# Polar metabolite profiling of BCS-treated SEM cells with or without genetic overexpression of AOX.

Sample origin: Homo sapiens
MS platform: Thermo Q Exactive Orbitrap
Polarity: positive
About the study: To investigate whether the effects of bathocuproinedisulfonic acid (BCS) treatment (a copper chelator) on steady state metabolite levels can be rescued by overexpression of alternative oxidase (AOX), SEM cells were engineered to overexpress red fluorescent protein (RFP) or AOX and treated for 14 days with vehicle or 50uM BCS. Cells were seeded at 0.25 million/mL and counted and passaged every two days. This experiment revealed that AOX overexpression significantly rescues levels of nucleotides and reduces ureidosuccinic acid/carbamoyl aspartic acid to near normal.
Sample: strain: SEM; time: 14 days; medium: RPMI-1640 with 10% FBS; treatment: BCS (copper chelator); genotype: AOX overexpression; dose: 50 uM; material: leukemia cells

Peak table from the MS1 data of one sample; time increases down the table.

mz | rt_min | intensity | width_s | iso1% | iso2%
237.195 | 10.09 | 6.1e4 | 27 | - | -
128.070 | 10.09 | 5.5e4 | 193 | - | -
413.062 | 10.09 | 5.1e4 | 9 | - | -
154.049 | 10.09 | 5.0e4 | 39 | - | -
266.087 | 10.09 | 4.0e4 | 29 | - | -
415.078 | 10.11 | 1.4e5 | 15 | - | -
235.056 | 10.11 | 1.1e5 | 19 | - | -
273.119 | 10.11 | 7.2e4 | 12 | - | -
138.091 | 10.11 | 6.4e4 | 388 | - | -
647.453 | 10.11 | 6.4e4 | 21 | - | -
181.083 | 10.11 | 6.3e4 | 12 | - | -
164.055 | 10.11 | 5.1e4 | 13 | - | -
184.035 | 10.11 | 5.0e4 | 10 | - | -
205.081 | 10.14 | 3.9e5 | 10 | - | -
149.059 | 10.14 | 1.4e5 | 37 | - | -
499.061 | 10.14 | 1.3e5 | 13 | - | -
342.041 | 10.14 | 1.3e5 | 13 | - | -
167.068 | 10.14 | 1.3e5 | 10 | - | -
72.044 | 10.14 | 1.2e5 | 13 | - | -
256.029 | 10.14 | 5.7e4 | 15 | - | -
73.064 | 10.14 | 5.1e4 | 259 | - | -
450.016 | 10.16 | 2.9e5 | 20 | - | -
337.086 | 10.16 | 1.9e5 | 26 | - | -
154.044 | 10.16 | 1.4e5 | 477 | - | -
234.108 | 10.16 | 1.4e5 | 15 | - | -
431.070 | 10.16 | 1.1e5 | 10 | - | -
611.095 | 10.16 | 8.4e4 | 12 | - | -
167.106 | 10.16 | 6.5e4 | 256 | - | -
241.154 | 10.16 | 5.9e4 | 244 | - | -
146.044 | 10.16 | 4.7e4 | 10 | - | -
104.070 | 10.19 | 6.2e5 | 73 | - | -
321.091 | 10.19 | 6.1e5 | 6 | - | -
154.074 | 10.19 | 4.6e5 | 4 | - | -
320.107 | 10.19 | 4.4e5 | 10 | 20 | -
233.026 | 10.19 | 4.1e5 | 13 | - | -
232.081 | 10.19 | 3.9e5 | 6 | - | -
132.076 | 10.19 | 3.9e5 | 9 | - | -
319.075 | 10.19 | 3.5e5 | 12 | - | -
171.076 | 10.19 | 3.4e5 | 9 | - | -
174.039 | 10.19 | 3.3e5 | 16 | - | -
303.081 | 10.19 | 2.8e5 | 12 | - | -
323.106 | 10.19 | 2.8e5 | 12 | - | -
295.112 | 10.19 | 2.6e5 | 6 | - | -
322.075 | 10.19 | 2.6e5 | 9 | - | -
260.075 | 10.19 | 2.6e5 | 6 | - | -
185.091 | 10.19 | 2.3e5 | 7 | - | -
368.080 | 10.19 | 2.2e5 | 38 | - | -
257.076 | 10.19 | 2.2e5 | 12 | - | -
259.092 | 10.19 | 2.2e5 | 6 | - | -
206.065 | 10.19 | 2.1e5 | 7 | - | -
296.096 | 10.19 | 2.1e5 | 6 | - | -
215.102 | 10.19 | 1.9e5 | 9 | - | -
106.050 | 10.19 | 1.9e5 | 9 | - | -
213.086 | 10.19 | 1.8e5 | 9 | - | -
180.065 | 10.19 | 1.6e5 | 7 | - | -
446.092 | 10.19 | 1.6e5 | 7 | - | -
86.096 | 10.19 | 1.5e5 | 9 | - | -
131.034 | 10.19 | 1.4e5 | 13 | - | -
155.045 | 10.19 | 1.3e5 | 9 | - | -
280.101 | 10.19 | 1.3e5 | 15 | - | -
101.071 | 10.19 | 1.3e5 | 12 | - | -
129.065 | 10.19 | 1.3e5 | 10 | - | -
233.076 | 10.19 | 1.2e5 | 12 | - | -
178.070 | 10.19 | 1.1e5 | 22 | - | -
112.039 | 10.19 | 1.1e5 | 23 | - | -
156.029 | 10.19 | 1.1e5 | 16 | - | -
90.055 | 10.19 | 1.1e5 | 23 | - | -
234.096 | 10.19 | 1.0e5 | 18 | - | -
239.065 | 10.19 | 1.0e5 | 9 | - | -
350.087 | 10.19 | 1.0e5 | 10 | - | -
292.113 | 10.19 | 9.5e4 | 24 | - | -
217.081 | 10.19 | 9.1e4 | 9 | - | -
287.086 | 10.19 | 9.0e4 | 7 | - | -
198.076 | 10.19 | 9.0e4 | 18 | - | -
414.058 | 10.19 | 8.8e4 | 26 | - | -
338.340 | 10.19 | 7.7e4 | 23 | - | -
294.081 | 10.19 | 7.7e4 | 15 | - | -
141.018 | 10.19 | 7.7e4 | 26 | - | -
209.076 | 10.19 | 7.5e4 | 24 | - | -
141.066 | 10.19 | 6.9e4 | 15 | - | -
276.070 | 10.19 | 6.9e4 | 18 | - | -
123.080 | 10.19 | 6.7e4 | 48 | - | -
128.034 | 10.19 | 6.7e4 | 27 | - | -
160.096 | 10.19 | 6.5e4 | 32 | - | -
410.071 | 10.19 | 6.3e4 | 10 | - | -
248.076 | 10.19 | 6.3e4 | 14 | - | -
178.158 | 10.19 | 6.2e4 | 27 | - | -
162.112 | 10.19 | 6.2e4 | 21 | - | -
384.092 | 10.19 | 6.2e4 | 12 | - | -
491.031 | 10.19 | 5.8e4 | 11 | - | -
112.050 | 10.19 | 5.6e4 | 17 | - | -
152.056 | 10.19 | 5.3e4 | 20 | - | -
265.102 | 10.19 | 5.2e4 | 30 | - | -
188.128 | 10.19 | 5.0e4 | 236 | - | -
106.086 | 10.19 | 4.4e4 | 24 | - | -
87.044 | 10.19 | 4.2e4 | 12 | - | -
224.076 | 10.21 | 3.0e5 | 28 | - | -
348.068 | 10.21 | 1.1e5 | 18 | - | -
315.057 | 10.21 | 1.0e5 | 10 | - | -
173.055 | 10.21 | 1.0e5 | 23 | - | -
